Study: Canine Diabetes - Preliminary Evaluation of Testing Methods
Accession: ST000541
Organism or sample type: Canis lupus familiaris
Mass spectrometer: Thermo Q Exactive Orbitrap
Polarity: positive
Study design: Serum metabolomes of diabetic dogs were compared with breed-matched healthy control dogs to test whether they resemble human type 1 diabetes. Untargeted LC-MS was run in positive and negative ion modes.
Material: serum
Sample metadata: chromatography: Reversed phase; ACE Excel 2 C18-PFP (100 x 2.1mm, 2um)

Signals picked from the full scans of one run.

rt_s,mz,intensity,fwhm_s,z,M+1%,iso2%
44,266.1100,1.8e5,1,-,-,-
44,332.1443,1.8e5,1,-,-,-
45,252.1071,3.2e5,2,-,-,-
45,468.1406,2.9e5,1,-,-,-
45,229.0486,2.2e5,1,-,-,-
45,274.0892,1.9e5,1,-,-,-
45,234.0970,1.7e5,1,-,-,-
45,177.1230,9.7e5,1,-,-,-
45,240.1312,5.2e5,2,-,-,-
45,263.0847,3.7e5,2,-,-,-
45,102.0661,2.7e5,3,-,-,-
45,376.0833,1.6e5,1,-,-,-
45,263.1108,1.2e6,2,1,12,-
45,154.1335,6.7e5,1,1,7,-
45,334.1035,3.3e5,1,-,-,-
45,296.0652,3.2e5,2,-,-,-
45,170.0420,6.8e5,2,1,8,-
45,302.1337,4.0e5,1,-,-,-
45,325.0545,2.1e5,2,-,-,-
46,353.0800,1.2e6,1,1,12,7
46,120.1019,1.2e6,1,-,-,-
46,83.0215,1.0e6,4,-,-,-
46,214.0583,8.0e5,2,1,9,-
46,178.1071,3.3e5,3,-,-,-
46,210.9675,3.1e5,2,-,-,-
46,205.0238,2.8e5,2,-,-,-
46,102.0913,2.2e5,6,-,-,-
46,261.0474,1.6e5,2,-,-,-
46,83.0603,9.0e5,1,-,-,-
46,331.0970,4.9e5,2,1,15,-
46,363.1298,3.6e5,2,1,13,-
46,156.0418,1.2e6,1,-,-,-
46,358.2075,5.6e5,1,-,-,-
46,186.0739,2.2e5,4,-,-,-
46,306.2126,1.1e6,1,-,-,-
46,164.1280,7.1e5,1,-,-,-
46,315.1627,5.4e5,1,-,-,-
46,144.9920,3.9e5,3,-,-,-
46,265.0224,3.6e5,4,-,-,-
46,173.0552,3.1e5,2,-,-,-
46,373.1795,2.3e5,1,-,-,-
46,375.0613,2.1e5,2,-,-,-
46,341.1480,2.0e5,1,-,-,-
46,385.1118,1.7e5,1,-,-,-
46,149.0265,1.2e6,3,1,6,6
46,220.0664,6.1e5,2,-,-,-
46,281.2061,3.2e5,1,-,-,-
46,180.0433,2.8e5,2,-,-,-
47,74.0233,4.4e5,3,-,-,-
47,309.1282,3.9e5,3,-,-,-
47,273.1202,3.0e5,2,-,-,-
47,177.0994,2.8e5,2,-,-,-
47,91.0389,2.7e5,2,-,-,-
47,119.0337,1.3e6,2,-,-,-
47,93.0545,9.1e5,2,-,-,-
47,115.0364,8.1e5,2,-,-,-
47,113.0709,4.2e5,3,-,-,-
47,75.0440,3.8e5,2,-,-,-
47,201.9831,3.5e5,3,-,-,-
47,70.0650,1.9e5,2,-,-,-
47,177.0067,5.6e5,1,-,-,-
47,172.9558,2.7e5,2,-,-,-
47,75.0262,2.2e5,3,-,-,-
47,219.0829,2.1e5,1,-,-,-
47,125.0956,2.0e5,2,-,-,-
47,368.0597,1.7e5,1,-,-,-
47,220.9961,3.4e5,1,-,-,-
47,137.0444,3.0e5,2,-,-,-
47,131.9298,2.3e5,2,-,-,-
47,163.0706,2.0e5,2,-,-,-
47,106.0500,4.2e5,4,-,-,-
47,139.5310,4.0e5,2,-,-,-
47,122.0318,2.6e5,1,-,-,-
47,310.1124,2.3e5,3,-,-,-
47,95.5226,2.0e5,1,-,-,-
47,160.9641,1.9e5,1,-,-,-
48,243.0032,5.7e5,1,-,-,-
48,148.0961,4.1e5,2,-,-,-
48,145.0260,3.2e5,1,-,-,-
48,203.0145,6.7e5,2,-,-,-
48,238.9906,3.2e5,2,-,-,-
48,138.0239,2.7e5,1,-,-,-
48,132.1019,2.5e5,2,-,-,-
48,136.5075,2.3e5,2,-,-,-
48,117.0486,2.2e5,2,-,-,-
48,352.2430,1.3e6,2,1,20,-
48,178.0244,6.3e5,1,-,-,-
48,149.0340,2.9e5,1,-,-,-
48,248.9465,2.3e5,1,-,-,-
48,131.0561,7.3e5,2,-,-,-
48,113.0320,7.2e5,2,-,-,-
48,137.5267,7.1e5,2,-,-,-
48,73.0396,3.9e5,2,-,-,-
48,177.1592,2.6e5,2,-,-,-
48,99.0553,4.0e5,102,-,-,-
48,178.0891,3.8e5,1,-,-,-
48,113.0233,3.2e5,5,-,-,-
48,317.0941,2.4e5,1,-,-,-
48,202.0384,2.2e5,2,-,-,-
49,189.0227,4.5e5,1,-,-,-
